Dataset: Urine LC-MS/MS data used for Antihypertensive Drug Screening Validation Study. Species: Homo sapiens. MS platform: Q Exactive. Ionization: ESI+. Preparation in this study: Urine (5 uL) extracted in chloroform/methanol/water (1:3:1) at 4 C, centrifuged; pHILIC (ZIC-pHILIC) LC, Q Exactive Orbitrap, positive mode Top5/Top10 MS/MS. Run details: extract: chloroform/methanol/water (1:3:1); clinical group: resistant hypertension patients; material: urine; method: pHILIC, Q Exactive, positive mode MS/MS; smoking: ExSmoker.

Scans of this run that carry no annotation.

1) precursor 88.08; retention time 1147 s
mz,intensity
53.0024,3
53.0386,3
70.0651,100
71.0493,4
71.0686,8

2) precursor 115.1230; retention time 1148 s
mz,intensity
55.0545,34
57.0575,6
58.0652,3
72.0806,100
74.0966,29
98.0962,4
115.1235,3

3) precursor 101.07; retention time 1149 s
mz,intensity
59.0608,100
59.9175,5
60.0444,11
86.9058,6
101.0705,8

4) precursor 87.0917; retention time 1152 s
mz,intensity
53.0390,11
58.0656,7
70.0650,100
87.0919,19

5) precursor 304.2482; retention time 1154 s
mz,intensity
53.0028,7
55.0548,13
69.0700,76
83.0859,3
111.1164,100
199.1686,11

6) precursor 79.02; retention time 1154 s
mz,intensity
61.0110,23
62.0185,7
62.9901,3
63.9978,100
79.0213,92

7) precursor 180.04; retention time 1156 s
mz,intensity
53.0390,2
56.9652,100
57.0705,2
97.9912,9
105.0335,15
116.0023,19
134.0126,3
165.1595,2

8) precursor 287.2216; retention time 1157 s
mz,intensity
53.0023,7
55.0547,16
69.0700,100
111.1164,95

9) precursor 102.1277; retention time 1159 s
mz,intensity
57.0447,1
57.0701,1
58.0652,16
61.0398,1
72.0805,5
74.0965,21
84.0810,1
102.1272,100

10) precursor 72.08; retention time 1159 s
mz,intensity
53.0389,1
55.0544,21
56.0498,2
57.0575,11
72.0811,100

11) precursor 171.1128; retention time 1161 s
mz,intensity
55.0543,5
57.0574,10
68.9650,2
70.0650,4
72.0446,21
72.0806,31
83.0852,4
84.0803,5
86.0961,3
89.0708,6
100.1116,28
101.9425,2
108.0806,6
111.0919,22
125.1077,100
154.0869,3
171.1134,70

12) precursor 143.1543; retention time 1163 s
mz,intensity
55.0544,20
56.0498,4
58.0656,25
70.0650,3
72.0805,97
85.0762,2
86.0961,27
97.0077,7
98.0961,6
100.1124,100
114.1155,3
120.0241,2
143.1544,10

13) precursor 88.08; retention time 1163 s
mz,intensity
53.0389,2
70.0651,100
71.0492,4
71.0685,4

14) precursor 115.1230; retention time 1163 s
mz,intensity
55.0544,39
57.0574,7
72.0805,100
74.0965,23
98.0962,7
115.1234,3

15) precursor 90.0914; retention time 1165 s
mz,intensity
55.0544,18
56.0498,2
57.0578,3
70.0650,11
72.0805,100
73.0650,3
73.0840,6
90.0913,38

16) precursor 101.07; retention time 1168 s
mz,intensity
59.0606,100
60.0448,25
73.0840,6

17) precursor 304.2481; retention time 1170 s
mz,intensity
53.0025,5
55.0544,13
69.0701,77
71.0493,3
111.1165,100
199.1691,13

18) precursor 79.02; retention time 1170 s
mz,intensity
61.0110,23
62.0185,4
62.9900,2
63.9978,96
79.0212,100

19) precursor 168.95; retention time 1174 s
mz,intensity
54.8977,4
62.9819,9
67.8993,5
70.0650,12
124.1130,6
125.1078,32
128.9530,100
132.0825,6
140.1311,7

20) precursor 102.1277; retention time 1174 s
mz,intensity
57.0701,3
58.0652,16
61.0398,1
72.0805,4
74.0965,21
84.0810,3
102.1282,100

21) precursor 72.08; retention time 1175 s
mz,intensity
53.0389,1
55.0544,21
56.0498,2
57.0575,12
72.0811,100

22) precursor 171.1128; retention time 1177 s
mz,intensity
55.0543,11
57.0574,10
59.0895,2
70.0650,3
72.0444,19
72.0806,33
83.0852,6
89.0708,9
100.1116,26
108.0806,11
111.0920,30
114.0912,3
125.1077,100
126.0917,2
148.8248,3
171.1135,82

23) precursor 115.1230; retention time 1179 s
mz,intensity
55.0545,38
57.0575,7
72.0807,100
74.0966,24
98.0962,5
115.1234,5

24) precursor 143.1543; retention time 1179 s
mz,intensity
55.0544,21
56.0498,6
58.0656,26
70.0650,2
72.0806,100
86.0961,31
97.0078,9
98.0962,6
100.1116,94
120.0242,2
143.1545,7

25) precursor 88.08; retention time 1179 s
mz,intensity
53.0023,3
53.0390,4
60.0810,2
70.0650,100
71.0493,5
71.0686,11
83.9314,2

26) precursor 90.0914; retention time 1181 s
mz,intensity
55.0545,12
70.0650,9
72.0807,100
73.0644,6
73.0840,3
90.0915,50

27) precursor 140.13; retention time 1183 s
mz,intensity
52.9292,5
56.9652,12
98.9841,13
140.1266,100

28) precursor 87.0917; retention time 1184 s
mz,intensity
53.0391,12
58.0652,5
70.0651,100
87.0921,15

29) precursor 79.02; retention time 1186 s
mz,intensity
61.0109,20
62.0185,6
62.9900,2
63.9978,95
79.0212,100

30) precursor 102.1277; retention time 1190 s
mz,intensity
56.0498,1
57.0701,3
58.0653,18
61.0398,1
72.0807,6
74.0966,20
84.0804,4
102.1273,100
